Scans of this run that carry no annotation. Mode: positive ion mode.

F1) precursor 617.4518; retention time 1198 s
- above 50% of base peak: 226.9532
- 15-50%: 467.2937 90.9783 173.0856 459.8587 530.3304 161.1730 344.2244 481.3682 197.9790 472.9425 472.0340 578.9740 615.3846 358.9160 549.3732 250.2122 389.8684 446.4031 566.9068 312.3163 465.2222 564.0245 179.0260 243.9427 483.3790 536.3610 583.3931 584.8843 498.8825 613.5249 302.9123 455.3159 614.3428 158.9706

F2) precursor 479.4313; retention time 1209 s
- above 50% of base peak: 479.4368
- 15-50%: 461.4260 421.3690 462.4339 321.3226
- 4-15%: 441.2926 477.1670 165.1616 271.1170 302.9153 440.2088 377.2466 309.1826 477.0801 330.7870 125.1094 260.7957 416.2852 226.1468 423.3687 476.2240 90.9763 430.1859 362.9348 426.3019 475.8630 221.1376 349.1452 414.4233 463.4165 331.8884 343.8953 345.9061 129.9846 314.1686 322.3280

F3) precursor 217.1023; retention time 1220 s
- above 50% of base peak: 217.1042
- 4-15%: 158.9245 163.0077 113.9711 183.9030 178.9622 214.9166 197.1231 146.9642 176.9682 205.9895 95.0921 97.1351 188.8782 180.9513 158.9596 175.9873 204.9538

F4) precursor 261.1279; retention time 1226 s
- above 50% of base peak: 261.1306
- 4-15%: 143.9921 204.9734 203.9688 215.9533 225.1304 232.9254 221.1314 207.8816 104.0081 190.0030 131.9572 229.1167 105.0357 216.9929 121.0555 219.9406 198.9264 218.9352 250.8608 158.9669 179.8870 242.9022 243.1349 136.9556 176.9599 183.8811

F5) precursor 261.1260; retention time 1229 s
- above 50% of base peak: 261.1292
- 4-15%: 167.0703 128.9521 176.9680 192.8734 130.9669 219.9348 223.7888 190.8663 244.9380 183.0239 198.9322 238.0567 198.9547 221.9881

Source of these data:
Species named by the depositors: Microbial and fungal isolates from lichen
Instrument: maXis
Study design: Microbial isolates (bacteria, fungi, cyanobacteria) were cultured from a Peltigera hymenina lichen on different agar media and extracted for LC-MS/MS. The data were co-networked with lichen scrape spectra to assign molecules to producer microbes.
Preparation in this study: Agar plugs extracted with 4:1 ethyl acetate-methanol plus 0.1% TFA, sonicated, dried, resuspended in acetonitrile; UHPLC Kinetex C18 with water/acetonitrile formic acid gradient, maXis Q-TOF, ESI positive, data-dependent MS/MS.
Material: agar culture extract
Dataset: Lichen isolates
Repository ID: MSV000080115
